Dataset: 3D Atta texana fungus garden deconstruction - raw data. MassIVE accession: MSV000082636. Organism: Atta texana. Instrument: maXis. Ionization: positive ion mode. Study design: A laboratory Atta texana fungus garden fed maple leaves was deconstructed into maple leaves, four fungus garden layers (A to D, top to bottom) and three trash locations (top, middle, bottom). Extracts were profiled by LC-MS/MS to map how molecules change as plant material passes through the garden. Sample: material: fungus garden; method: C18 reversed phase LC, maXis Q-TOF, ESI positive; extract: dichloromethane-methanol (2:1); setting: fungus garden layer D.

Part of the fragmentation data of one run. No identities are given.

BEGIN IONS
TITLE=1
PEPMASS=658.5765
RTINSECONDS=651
109.0988 9
185.1326 9
189.1631 16
191.1798 29
199.1471 12
213.1667 9
215.1840 12
217.1606 21
217.1962 19
218.1616 9
219.1776 14
227.1856 15
229.1926 9
259.2055 13
281.2242 8
295.2443 8
313.2553 9
338.2891 9
405.3501 100
406.3538 23
423.3639 18
424.3656 9
END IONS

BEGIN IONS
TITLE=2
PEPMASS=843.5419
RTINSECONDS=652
146.9349 3
148.0847 4
149.0522 3
149.9831 4
175.0361 4
193.1133 4
251.0947 4
264.1413 3
281.1045 3
503.2492 47
504.2483 19
505.2516 5
521.2556 15
522.2419 4
523.2599 6
565.2444 100
566.2479 41
567.2532 16
613.4799 4
840.6324 3
841.6552 4
843.5502 8
END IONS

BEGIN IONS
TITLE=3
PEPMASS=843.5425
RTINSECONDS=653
105.0714 5
246.1470 4
257.2296 3
265.1428 4
333.2116 4
423.3614 4
477.3265 3
503.2432 75
504.2502 23
505.2250 3
521.2576 7
522.2769 5
560.4122 3
564.2390 4
565.2437 100
566.2436 38
567.2498 11
730.5320 4
838.6635 3
840.6525 6
841.6638 5
843.5530 4
END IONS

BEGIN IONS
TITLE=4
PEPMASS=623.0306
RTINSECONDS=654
125.9949 20
142.0171 13
184.9770 12
212.9214 12
269.9397 14
331.9586 11
350.9513 13
393.9716 29
394.9707 12
413.9844 15
414.9585 11
415.9610 14
455.9781 31
475.9812 24
477.9932 42
479.0174 15
540.0067 100
542.0105 11
558.0109 37
620.3613 11
621.5267 10
623.0316 87
END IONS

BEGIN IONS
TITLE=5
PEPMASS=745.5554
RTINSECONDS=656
119.0914 5
149.0958 5
213.1104 5
225.0486 5
261.1606 5
308.1807 5
379.2092 8
394.3557 5
408.3126 5
418.3228 4
426.3606 5
459.2986 6
521.3058 8
633.4301 35
634.4357 8
634.4933 5
635.4093 5
635.4438 10
643.3939 4
743.6390 7
745.5587 100
END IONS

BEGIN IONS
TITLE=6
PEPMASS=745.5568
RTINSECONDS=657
124.0536 6
216.1548 4
233.1505 3
239.0569 3
269.1663 4
387.2365 4
396.2978 3
409.1854 4
477.3181 3
503.2959 5
521.3113 15
522.3118 4
522.4575 3
633.4308 50
634.4296 10
635.4397 9
717.5555 3
743.5845 4
743.6557 3
745.5546 100
END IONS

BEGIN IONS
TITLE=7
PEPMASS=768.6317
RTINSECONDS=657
125.0608 5
135.1214 6
149.0621 22
187.0692 4
193.0507 5
209.1594 6
221.0424 34
222.0469 19
223.0457 5
223.0703 5
225.1561 6
239.0564 100
240.0573 17
257.0662 34
283.1925 6
END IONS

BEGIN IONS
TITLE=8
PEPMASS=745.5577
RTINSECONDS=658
105.0050 6
149.0876 4
171.1376 4
175.1175 5
184.0678 4
195.0009 4
209.0796 7
222.1136 4
281.0980 5
315.2314 5
409.1750 6
463.3489 4
469.1614 6
521.3112 12
522.3135 9
633.4322 47
634.4344 8
648.3384 4
741.5117 4
743.5724 8
743.6479 8
745.5568 100
END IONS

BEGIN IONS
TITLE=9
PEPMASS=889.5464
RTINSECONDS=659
533.2167 8
534.2145 9
534.2529 7
535.2086 4
550.2188 4
551.2314 5
552.2571 4
561.2203 7
562.2222 7
575.2610 7
592.2523 10
593.2397 100
594.2444 36
595.2403 13
595.3051 4
596.2739 4
610.2443 10
611.2487 31
612.2495 19
613.2657 8
783.1214 4
887.5627 22
END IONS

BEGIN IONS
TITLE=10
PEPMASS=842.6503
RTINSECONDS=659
143.0832 6
186.1288 7
337.1491 8
495.3726 5
503.2367 9
506.2760 7
565.2465 20
616.3878 5
730.5189 5
731.5218 7
840.6504 9
842.6446 100
END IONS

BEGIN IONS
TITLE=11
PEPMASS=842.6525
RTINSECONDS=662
159.1202 4
194.2082 4
236.1011 6
241.0698 6
249.2640 7
262.1586 5
281.0932 6
332.2534 5
378.2600 4
475.3209 4
503.2456 5
565.2282 6
614.4961 6
616.3684 5
620.3919 5
708.6055 4
728.5432 5
730.5192 14
731.5247 6
839.4986 4
840.6624 5
842.6530 100
END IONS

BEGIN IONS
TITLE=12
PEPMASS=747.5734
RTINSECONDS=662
107.0498 3
167.0546 2
178.0558 2
183.1159 2
207.1272 2
216.1757 2
242.0836 2
309.2812 4
364.2125 2
398.1217 2
446.1844 2
477.3185 2
521.3114 3
523.3253 4
633.4337 5
635.4496 17
636.4500 12
640.6041 2
744.4968 2
744.5938 3
745.5657 23
747.5733 100
END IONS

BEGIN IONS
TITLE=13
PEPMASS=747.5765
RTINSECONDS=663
122.1113 2
161.0966 2
169.0471 2
241.0744 3
255.2289 2
347.2912 2
349.1924 2
351.2190 1
352.2179 1
411.1947 2
494.2812 2
522.3238 3
523.3224 4
594.2891 1
633.4341 5
634.4193 2
635.4531 22
636.4532 11
637.4487 2
687.5450 2
745.5552 13
747.5740 100
END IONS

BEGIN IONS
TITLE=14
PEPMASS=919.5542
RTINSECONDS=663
422.2587 6
463.2660 5
502.2638 6
503.2391 12
519.2305 12
536.2343 8
537.2483 8
538.2585 8
554.2440 10
565.2400 16
580.2626 6
623.2485 24
625.2402 5
626.2633 7
641.2626 13
642.2498 7
832.5653 16
833.5668 12
901.5417 28
902.5450 16
917.5745 8
919.5583 100
END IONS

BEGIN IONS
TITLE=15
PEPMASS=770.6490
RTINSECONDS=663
135.0834 4
169.0517 16
169.0829 11
177.0520 5
191.1798 5
195.0090 8
195.0622 13
198.0745 4
221.0411 4
223.0568 7
229.1605 5
241.0705 100
242.0810 6
259.0845 12
260.0836 5
345.1940 4
371.2113 6
371.2814 4
407.3661 5
483.3199 5
715.4978 5
770.6393 5
END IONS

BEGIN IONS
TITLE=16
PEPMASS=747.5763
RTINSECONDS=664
107.0820 2
113.0985 2
169.0857 2
170.0546 2
195.0726 3
223.0622 2
227.1548 2
232.1431 2
271.2315 3
290.3046 2
315.1887 3
339.2583 3
506.3159 4
521.3068 2
523.3293 9
633.4231 4
633.4550 4
635.4494 24
636.4512 9
637.4572 3
745.5623 9
747.5727 100
END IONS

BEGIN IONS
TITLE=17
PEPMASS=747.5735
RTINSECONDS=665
97.1041 8
107.0831 8
133.1042 6
257.2289 7
337.1695 6
391.1783 5
393.2274 5
409.1792 6
413.3341 7
434.3557 5
459.3181 9
521.3090 14
523.3030 6
574.4837 6
619.4285 6
633.4330 36
634.4470 12
635.4534 23
636.4552 9
745.4606 8
745.5624 100
747.5718 64
END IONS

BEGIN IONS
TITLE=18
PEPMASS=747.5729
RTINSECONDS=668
109.1024 2
123.0797 2
179.0726 3
183.0619 2
197.0790 2
241.0705 5
291.1819 2
292.1598 2
313.2669 2
391.1708 3
503.2975 5
504.3048 2
511.1608 2
521.3002 2
523.3198 11
633.4390 10
634.4311 4
635.4429 19
636.4576 10
637.4293 4
745.5529 21
747.5719 100
END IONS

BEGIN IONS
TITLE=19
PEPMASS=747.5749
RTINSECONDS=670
133.1048 6
155.0553 5
214.0795 5
242.1684 6
285.1282 5
351.2149 5
409.1801 6
455.1055 5
505.3083 5
521.3032 15
522.3231 9
633.4352 49
634.4386 15
635.4413 13
636.4538 5
745.5604 100
747.5786 74
END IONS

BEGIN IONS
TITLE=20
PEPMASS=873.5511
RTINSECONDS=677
123.0378 2
165.1149 2
249.1857 2
281.2222 2
480.3289 4
504.2437 2
521.2132 2
533.2570 6
534.2302 2
535.2310 62
536.2327 22
537.2424 5
592.2583 5
593.2740 16
594.2462 34
595.2544 100
596.1901 4
596.2578 30
597.2564 5
717.5837 3
871.5587 9
873.5546 46
END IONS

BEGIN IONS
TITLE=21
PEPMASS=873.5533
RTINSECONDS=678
283.2115 1
453.3472 1
461.1906 2
494.2415 1
503.2370 1
504.2440 1
507.2503 2
533.2636 2
534.2663 1
535.1212 2
535.2341 57
536.2374 18
537.2333 4
562.2335 1
592.2728 2
593.2783 7
594.2469 27
595.2536 100
596.2581 37
597.2614 6
871.5638 3
873.5523 49
END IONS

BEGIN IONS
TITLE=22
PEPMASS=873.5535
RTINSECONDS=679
238.0701 1
472.3828 1
480.3192 1
517.2289 1
521.2087 1
535.2335 73
536.2368 25
537.2377 3
543.2859 1
563.2354 2
564.2323 1
566.2148 1
567.2595 2
584.4827 1
592.2411 2
593.2565 2
594.2486 22
595.2543 100
596.2592 30
597.2568 6
871.5801 3
873.5507 45
END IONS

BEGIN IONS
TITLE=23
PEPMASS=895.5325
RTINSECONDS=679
165.0893 2
343.0667 2
540.2288 2
541.2192 100
542.2218 24
543.2271 3
545.2048 3
573.2573 3
591.4599 2
612.2498 2
617.2350 18
618.2416 8
619.2333 4
619.2645 3
623.2435 5
790.9526 2
891.5677 5
895.5261 5
END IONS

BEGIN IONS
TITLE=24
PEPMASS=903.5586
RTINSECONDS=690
448.2205 11
449.2276 15
460.2158 13
477.2257 11
507.2366 9
521.2150 8
536.2400 29
537.2469 36
538.2567 22
539.2499 11
547.2254 8
553.2183 100
554.2200 37
606.2707 7
607.2572 62
608.2577 39
609.2679 29
629.2275 20
886.5637 47
887.5580 36
888.5643 10
903.5544 8
END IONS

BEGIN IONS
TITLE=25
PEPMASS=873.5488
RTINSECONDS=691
248.9807 6
275.2041 7
282.1430 6
351.1424 6
371.0995 6
391.2804 6
533.2568 7
535.2303 25
536.2360 6
573.4692 5
592.2655 9
593.3039 6
593.9198 6
594.2557 10
595.2561 100
596.2584 48
597.2501 10
718.5698 7
871.5792 17
873.5551 17
END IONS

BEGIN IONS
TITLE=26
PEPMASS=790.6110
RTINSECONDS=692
119.0472 4
340.2878 5
420.2719 21
421.2796 7
448.2443 4
509.3665 4
722.6237 100
723.6240 54
724.6260 11
725.6389 4
END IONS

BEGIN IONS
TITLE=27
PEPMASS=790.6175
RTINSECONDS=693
105.0681 5
146.0180 5
269.2476 5
284.2903 4
311.2559 4
420.2672 23
421.2687 6
722.6312 100
723.6277 49
724.6306 16
787.4667 4
END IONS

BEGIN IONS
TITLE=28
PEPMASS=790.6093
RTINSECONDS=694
131.0399 3
176.0327 5
187.0402 4
195.0000 3
297.1803 3
340.2811 3
358.3043 3
403.2624 3
415.2657 3
420.2701 32
482.3078 4
487.3354 3
491.4557 4
722.6259 100
723.6287 65
724.6375 20
788.6375 4
END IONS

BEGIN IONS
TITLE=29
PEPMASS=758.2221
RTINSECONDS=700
167.0572 67
181.1194 6
225.0432 22
226.0351 6
239.0941 32
240.0949 21
281.0531 20
299.0602 100
300.0616 45
344.9719 11
345.9924 6
355.0746 23
356.0821 9
359.0265 42
360.0314 20
361.0295 15
415.0356 28
416.0295 7
417.0281 18
429.0850 10
437.0550 6
503.0969 17
END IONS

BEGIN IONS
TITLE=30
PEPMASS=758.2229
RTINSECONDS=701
147.0629 8
149.0443 8
167.0565 27
223.0632 9
225.0421 44
239.0941 53
281.0505 18
299.0615 100
300.0617 20
301.0556 12
341.0157 9
344.9798 17
355.0681 21
356.0703 8
359.0279 56
360.0283 19
361.0287 10
415.0363 24
416.0365 11
429.0903 16
430.0858 16
503.1096 11
END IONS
